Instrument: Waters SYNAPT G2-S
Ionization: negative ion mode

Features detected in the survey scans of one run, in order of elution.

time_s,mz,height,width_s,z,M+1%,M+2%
805,820.556,1.5e3,11,-,-,-
805,816.527,1.4e3,4,-,-,-
805,874.457,1.2e3,6,-,-,-
805,598.210,1.0e3,4,-,-,-
805,303.200,9.6e2,3,-,-,-
805,928.527,6.0e2,8,-,-,-
806,949.526,4.2e3,6,1,49,56
806,881.515,3.5e3,8,1,51,-
806,931.517,3.0e3,6,1,60,-
806,901.541,2.9e3,6,1,86,-
806,871.530,1.8e3,6,1,48,-
806,772.581,1.3e3,11,1,72,-
806,967.533,1.1e3,5,-,-,-
806,618.210,1.1e3,5,-,-,-
806,664.195,1.0e3,6,-,-,-
806,925.501,9.5e2,8,-,-,-
806,437.268,9.3e2,10,-,-,-
806,965.519,9.2e2,5,-,-,-
806,753.382,8.8e2,4,-,-,-
806,981.516,8.8e2,5,-,-,-
806,697.354,7.2e2,5,-,-,-
806,552.311,7.1e2,10,-,-,-
806,901.500,7.0e2,11,-,-,-
806,822.422,6.8e2,10,-,-,-
806,917.535,6.7e2,5,-,-,-
806,818.529,5.1e2,8,-,-,-
806,907.528,5.0e2,7,-,-,-
806,739.508,5.0e2,15,-,-,-
807,640.194,3.3e3,5,1,37,-
807,911.560,3.2e3,7,1,45,-
807,588.330,3.1e3,6,-,-,-
807,766.538,3.0e3,11,1,47,-
807,281.248,2.6e3,8,-,-,-
807,1025.464,2.5e3,4,1,77,29
807,880.661,2.3e3,4,1,31,-
807,852.572,2.2e3,8,1,51,-
807,194.906,1.8e3,10,-,-,-
807,504.308,1.7e3,7,1,25,-
807,807.502,1.6e3,7,-,-,-
807,327.232,1.6e3,9,-,-,-
807,558.235,1.5e3,6,-,-,-
807,279.233,1.4e3,7,-,-,-
807,947.512,1.4e3,5,1,68,-
807,800.543,1.2e3,7,-,-,-
807,452.277,1.1e3,8,-,-,-
807,599.319,9.9e2,5,-,-,-
807,848.532,9.8e2,8,-,-,-
807,301.217,9.5e2,5,-,-,-
807,612.328,9.4e2,4,-,-,-
807,248.080,9.1e2,6,-,-,-
807,873.544,9.0e2,12,-,-,-
807,329.248,8.2e2,4,-,-,-
807,796.578,7.0e2,12,-,-,-
807,506.324,6.8e2,11,-,-,-
807,540.329,6.5e2,6,-,-,-
807,331.264,5.8e2,7,-,-,-
807,872.559,5.5e2,9,-,-,-
807,584.237,4.7e2,6,-,-,-
808,832.601,4.3e3,8,1,45,19
808,854.588,4.2e3,8,1,47,-
808,778.560,4.1e3,8,1,51,23
808,592.264,3.7e3,8,1,25,-
808,816.655,3.5e3,4,1,54,-
808,770.567,2.8e3,11,1,54,-
808,747.564,2.3e3,8,1,43,-
808,564.330,2.1e3,7,1,27,-
808,450.262,2.0e3,8,-,-,-
808,857.673,2.0e3,6,1,56,-
808,850.555,1.8e3,9,1,64,-
808,544.265,1.6e3,11,1,29,-
808,771.636,1.4e3,7,1,52,-
808,824.542,1.3e3,6,1,80,-
808,862.658,1.3e3,4,1,69,-
808,566.345,1.2e3,7,-,-,-
808,718.536,1.1e3,8,-,-,-
808,596.295,1.1e3,7,-,-,-
808,751.542,1.0e3,5,-,-,-
808,586.313,9.4e2,6,-,-,-
808,803.624,9.0e2,8,-,-,-
808,797.650,9.0e2,9,-,-,-
808,687.542,8.9e2,14,1,65,-
808,858.672,6.8e2,8,-,-,-
808,582.234,6.8e2,7,-,-,-
808,385.172,6.4e2,9,-,-,-
808,538.315,6.2e2,9,-,-,-
808,880.606,5.7e2,4,-,-,-
808,612.291,4.4e2,7,-,-,-
808,177.903,4.3e2,6,-,-,-
810,844.685,3.6e3,5,1,79,33
810,546.281,3.2e3,8,1,28,-
810,831.658,3.2e3,6,1,58,-
810,890.691,2.2e3,5,1,54,-
810,776.545,2.0e3,12,-,-,-
810,566.248,1.8e3,8,-,-,-
810,199.090,1.3e3,11,-,-,-
810,714.552,1.1e3,7,1,65,-
810,878.588,9.2e2,11,1,73,-
810,614.267,7.1e2,12,1,46,-
810,894.544,6.5e2,9,-,-,-
810,784.509,5.1e2,4,-,-,-
810,775.535,4.9e2,8,-,-,-
811,192.083,1.4e3,12,2,22,-
811,1021.523,1.1e3,8,-,-,-
811,832.511,1.0e3,12,-,-,-
811,357.141,9.0e2,13,-,-,-
811,943.507,8.2e2,6,1,58,-
811,255.233,7.2e2,11,-,-,-
811,816.511,5.3e2,6,-,-,-
811,171.947,4.4e2,4,-,-,-
812,636.252,2.2e3,10,1,31,-
812,185.075,1.8e3,12,-,-,-
812,856.507,1.6e3,8,-,-,-
812,371.156,1.6e3,10,-,-,-
812,594.278,1.0e3,9,-,-,-
812,312.132,9.1e2,10,-,-,-
812,1089.506,7.1e2,10,1,78,-
812,399.187,6.2e2,8,-,-,-
812,728.241,5.9e2,8,-,-,-
812,899.642,4.5e2,7,-,-,-
813,178.067,1.7e3,12,2,17,-
813,296.616,1.7e3,11,2,44,-
813,704.238,1.4e3,10,1,40,-
813,840.211,5.4e2,8,-,-,-
814,772.226,9.7e2,10,1,30,-
814,682.256,4.7e2,10,-,-,-
815,379.122,1.0e3,11,-,-,-
815,393.138,1.0e3,14,1,36,-
815,238.932,8.6e2,21,-,-,-
816,206.898,1.5e3,13,1,20,-
816,478.847,7.7e2,13,-,-,-
817,102.957,5.5e2,23,-,-,-
818,342.872,1.7e3,15,-,-,-
818,614.820,5.8e2,9,-,-,-
819,274.885,1.8e3,20,1,19,-
819,296.617,1.3e3,4,-,-,-
819,410.860,9.7e2,16,1,20,-
819,157.012,5.5e2,19,-,-,-
820,818.783,9.2e2,10,-,-,-
820,546.834,7.9e2,15,-,-,-
820,374.906,6.7e2,12,-,-,-
820,682.808,5.0e2,16,-,-,-
822,306.919,8.5e2,18,-,-,-
822,750.798,6.4e2,9,-,-,-
822,494.910,4.2e2,11,-,-,-
823,996.819,3.5e3,5,-,-,-
823,1132.792,2.3e3,5,-,-,-
823,1064.806,2.3e3,5,-,-,-
823,317.950,2.2e3,8,1,34,-
823,826.849,1.6e3,5,-,-,-
823,834.837,1.3e3,6,-,-,-
823,592.874,9.7e2,9,-,-,-
823,718.854,9.1e2,7,-,-,-
823,1006.786,8.6e2,5,-,-,-
823,442.893,7.5e2,12,-,-,-
823,786.842,7.4e2,8,-,-,-
823,864.823,7.3e2,8,-,-,-
823,1001.794,7.2e2,5,-,-,-
823,854.828,7.1e2,10,-,-,-
823,1032.798,6.5e2,7,-,-,-
823,796.833,6.4e2,8,1,52,-
823,1000.792,6.0e2,5,-,-,-
823,802.819,6.0e2,7,-,-,-
823,524.887,5.9e2,16,-,-,-
823,954.752,5.8e2,7,-,-,-
823,510.881,5.7e2,17,-,-,-
823,578.866,5.7e2,10,-,-,-
823,896.825,5.7e2,6,-,-,-
823,714.843,5.4e2,9,-,-,-
823,948.779,5.3e2,10,-,-,-
823,660.862,5.2e2,12,-,-,-
823,646.857,5.2e2,13,-,-,-
823,869.332,5.2e2,8,-,-,-
823,932.806,5.0e2,9,-,-,-
823,728.847,4.9e2,9,-,-,-
823,912.802,4.8e2,5,-,-,-
823,899.813,4.8e2,6,-,-,-
823,836.823,4.8e2,6,-,-,-
824,536.883,3.8e3,7,1,11,14
824,740.844,3.4e3,5,1,12,-
824,808.832,3.3e3,6,1,14,-
824,672.858,3.2e3,7,-,-,-
824,876.818,3.1e3,5,1,13,-
824,936.817,2.9e3,5,-,-,-
824,944.805,2.6e3,5,1,30,-
824,902.826,2.4e3,5,-,-,-
824,1012.792,2.4e3,7,-,-,-
824,970.812,2.2e3,5,-,-,-
824,1080.779,1.9e3,5,-,-,-
824,1004.808,1.8e3,5,-,-,-
824,1148.767,1.7e3,5,-,-,-
824,868.833,1.5e3,8,-,-,-
824,1046.784,1.3e3,5,-,-,-
824,978.799,1.2e3,5,-,-,-
824,650.867,1.2e3,13,-,-,-
824,800.844,9.8e2,5,-,-,-
824,870.818,9.8e2,8,-,-,-
824,938.808,7.9e2,6,-,-,-
824,892.792,7.6e2,6,-,-,-
824,975.789,7.4e2,6,-,-,-
824,922.814,7.2e2,5,-,-,-
824,886.776,7.2e2,13,-,-,-
824,939.794,6.8e2,6,-,-,-
824,1009.782,6.7e2,5,-,-,-
824,1054.776,6.5e2,5,-,-,-
824,918.803,6.5e2,8,-,-,-
824,562.896,5.4e2,10,-,-,-
824,904.811,5.4e2,6,1,80,-
824,967.804,5.1e2,6,-,-,-
824,990.795,5.1e2,6,-,-,-
824,1032.738,4.7e2,6,-,-,-
824,902.744,4.6e2,8,-,-,-
824,456.899,4.6e2,16,-,-,-
825,468.896,2.8e3,7,-,-,-
825,400.909,2.0e3,7,-,-,-
825,446.905,1.9e3,19,1,10,-
825,582.880,1.6e3,16,-,-,-
825,332.922,1.1e3,7,-,-,-
825,688.833,1.1e3,7,-,-,-
825,960.778,9.9e2,5,-,-,-
825,756.818,9.8e2,6,-,-,-
825,824.805,8.3e2,5,-,-,-
825,620.845,8.3e2,6,-,-,-
825,426.923,8.1e2,10,-,-,-
825,394.890,7.4e2,11,-,-,-
825,954.767,7.2e2,8,-,-,-
825,326.903,6.6e2,15,-,-,-
825,812.803,6.0e2,8,-,-,-
825,598.850,5.5e2,7,-,-,-
825,290.948,5.2e2,14,-,-,-
825,870.803,5.0e2,8,-,-,-
825,264.934,4.8e2,10,-,-,-
825,1096.755,4.6e2,5,-,-,-
825,948.766,4.5e2,8,-,-,-
825,1016.760,4.4e2,10,-,-,-
825,1038.728,4.4e2,7,-,-,-
825,941.783,4.3e2,7,-,-,-
825,484.872,4.2e2,8,-,-,-
826,514.893,1.8e3,17,1,13,-
826,734.828,5.7e2,8,-,-,-
826,462.878,5.5e2,4,-,-,-
826,666.840,5.2e2,7,-,-,-
826,258.916,5.2e2,14,-,-,-
826,530.866,4.6e2,13,-,-,-
827,378.918,3.7e3,22,1,7,-
827,598.854,5.3e2,10,-,-,-
828,310.931,2.7e3,23,-,-,-
828,654.843,6.1e2,6,-,-,-
829,586.858,6.0e2,12,-,-,-
829,404.842,4.5e2,22,-,-,-
830,330.880,6.3e2,12,-,-,-
831,518.869,1.2e3,13,-,-,-
831,178.933,4.3e2,33,-,-,-
831,200.881,4.3e2,22,-,-,-
834,360.913,6.0e2,13,-,-,-
834,382.895,6.0e2,10,-,-,-
835,450.882,9.7e2,13,-,-,-
835,268.869,6.6e2,11,-,-,-
836,224.939,9.3e2,16,-,-,-
836,398.867,6.0e2,11,-,-,-
836,580.839,5.7e2,11,-,-,-
836,376.877,4.5e2,5,-,-,-
837,512.852,6.9e2,8,-,-,-
837,594.834,5.7e2,14,-,-,-
837,536.842,4.5e2,7,-,-,-
838,508.875,9.1e2,8,-,-,-
838,444.866,8.3e2,11,-,-,-
838,262.913,4.2e2,4,-,-,-
839,328.903,1.5e3,15,-,-,-
839,332.880,7.6e2,10,-,-,-
839,400.868,4.6e2,15,-,-,-
840,396.890,1.0e3,16,-,-,-
840,462.839,7.4e2,14,-,-,-
840,330.899,7.3e2,10,-,-,-
840,530.825,5.2e2,13,-,-,-
841,390.874,1.6e3,7,-,-,-
841,102.934,1.5e3,5,-,-,-
841,222.869,1.5e3,4,-,-,-
841,208.870,1.5e3,6,-,-,-
841,314.860,1.2e3,4,-,-,-
841,472.813,1.1e3,4,-,-,-
841,306.910,8.6e2,4,-,-,-
841,328.859,7.3e2,5,-,-,-
841,460.859,7.1e2,11,-,-,-
841,578.795,6.2e2,5,-,-,-
841,152.916,6.1e2,9,-,-,-
841,564.763,6.1e2,5,-,-,-
841,148.919,5.5e2,10,-,-,-
841,544.822,5.3e2,10,-,-,-
841,396.846,4.6e2,7,-,-,-
841,145.932,4.5e2,9,-,-,-
841,195.913,4.2e2,14,-,-,-
842,340.859,4.1e3,4,-,-,-
842,344.836,3.2e3,4,-,-,-
842,342.855,2.9e3,4,-,-,-
842,192.929,2.9e3,5,-,-,-
842,324.882,2.8e3,4,-,-,-
842,346.832,2.5e3,4,-,-,-
842,288.936,2.3e3,8,1,20,-
842,232.891,2.3e3,5,-,-,-
842,252.861,2.1e3,4,-,-,-
842,250.864,2.0e3,4,-,-,-
842,319.890,1.9e3,6,-,-,-
842,276.881,1.8e3,5,-,-,-
842,158.979,1.7e3,6,-,-,-
842,538.804,1.7e3,5,-,-,-
842,268.874,1.7e3,5,-,-,-
842,540.801,1.6e3,6,-,-,-
842,326.863,1.6e3,6,-,-,-
842,458.860,1.6e3,8,-,-,-
842,278.897,1.5e3,5,-,-,-
842,189.932,1.4e3,4,-,-,-
842,296.869,1.4e3,3,-,-,-
842,520.831,1.4e3,7,-,-,-
842,470.816,1.3e3,4,-,-,-
842,452.843,1.3e3,5,-,-,-
842,146.924,1.2e3,6,-,-,-
842,194.924,1.2e3,5,-,-,-
842,270.870,1.2e3,7,1,26,-
842,145.942,1.1e3,4,-,-,-
842,234.887,1.1e3,6,-,-,-
842,588.817,9.8e2,9,-,-,-
842,260.916,9.5e2,9,-,-,-
842,196.906,8.8e2,9,-,-,-
842,606.789,8.4e2,6,-,-,-
842,254.841,7.6e2,4,-,-,-
842,280.893,7.4e2,8,-,-,-
842,476.834,7.2e2,6,-,-,-
842,254.857,7.1e2,4,-,-,-
842,224.865,7.0e2,4,-,-,-
842,210.852,6.7e2,3,-,-,-
842,392.870,6.5e2,8,-,-,-
842,338.859,6.4e2,5,-,-,-
842,478.831,6.4e2,4,-,-,-
842,326.881,6.2e2,5,-,-,-
842,522.829,5.9e2,6,-,-,-
842,104.929,5.8e2,4,-,-,-
842,160.977,5.6e2,8,-,-,-
842,524.808,5.1e2,6,-,-,-
842,148.939,5.0e2,3,-,-,-
842,542.777,5.0e2,6,-,-,-
842,341.838,4.9e2,5,-,-,-
842,544.774,4.7e2,9,-,-,-
842,280.859,4.5e2,10,-,-,-
842,101.952,4.2e2,4,-,-,-
843,342.835,1.2e3,4,1,31,-
843,146.939,8.6e2,11,-,-,-
843,114.989,8.5e2,5,-,-,-
843,394.851,7.6e2,10,-,-,-
843,526.849,7.0e2,10,-,-,-
843,102.949,6.6e2,6,-,-,-
843,454.841,6.4e2,4,-,-,-
843,546.790,5.3e2,8,-,-,-
843,656.805,4.9e2,7,-,-,-
843,310.864,4.8e2,10,-,-,-
844,146.962,3.1e3,17,-,-,-
844,434.870,2.3e3,5,-,-,-
844,320.886,2.3e3,6,-,-,-
844,308.906,1.2e3,7,-,-,-
844,502.857,1.1e3,6,-,-,-
844,570.845,9.3e2,6,-,-,-
844,178.949,7.1e2,13,-,-,-
844,278.914,5.8e2,12,-,-,-
844,102.972,5.8e2,10,-,-,-
844,276.896,5.3e2,9,-,-,-
844,226.966,5.2e2,15,-,-,-
844,638.832,4.7e2,8,-,-,-
846,440.888,2.5e3,7,-,-,-
846,508.875,1.7e3,7,-,-,-
846,372.901,1.7e3,10,-,-,-
846,444.865,1.4e3,13,-,-,-
846,512.853,1.3e3,8,-,-,-
846,308.890,1.2e3,7,-,-,-
846,376.878,8.8e2,10,-,-,-
846,576.862,7.4e2,6,-,-,-
846,454.820,6.6e2,5,-,-,-
846,208.960,5.3e2,16,-,-,-
846,456.861,5.2e2,9,-,-,-
846,438.848,4.8e2,9,-,-,-
846,354.895,4.4e2,16,-,-,-
846,86.977,4.3e2,24,-,-,-
847,310.931,2.3e3,18,-,-,-
847,528.823,1.0e3,8,-,-,-
847,446.904,9.0e2,19,-,-,-
847,292.925,7.4e2,15,-,-,-
847,164.928,5.3e2,18,-,-,-
847,596.809,5.1e2,16,-,-,-
848,450.882,9.6e2,17,-,-,-
848,580.839,5.4e2,8,-,-,-
849,518.869,6.3e2,17,-,-,-
849,360.912,5.8e2,15,-,-,-
849,520.912,5.6e2,5,-,-,-
850,514.892,9.3e2,17,-,-,-
851,378.918,2.2e3,19,1,8,-
852,382.895,6.3e2,15,-,-,-
852,134.866,5.7e2,16,-,-,-
853,520.907,6.5e2,6,-,-,-
854,384.935,1.0e3,18,-,-,-
854,586.855,5.3e2,9,-,-,-
854,256.913,4.3e2,9,-,-,-
855,582.880,6.5e2,15,-,-,-
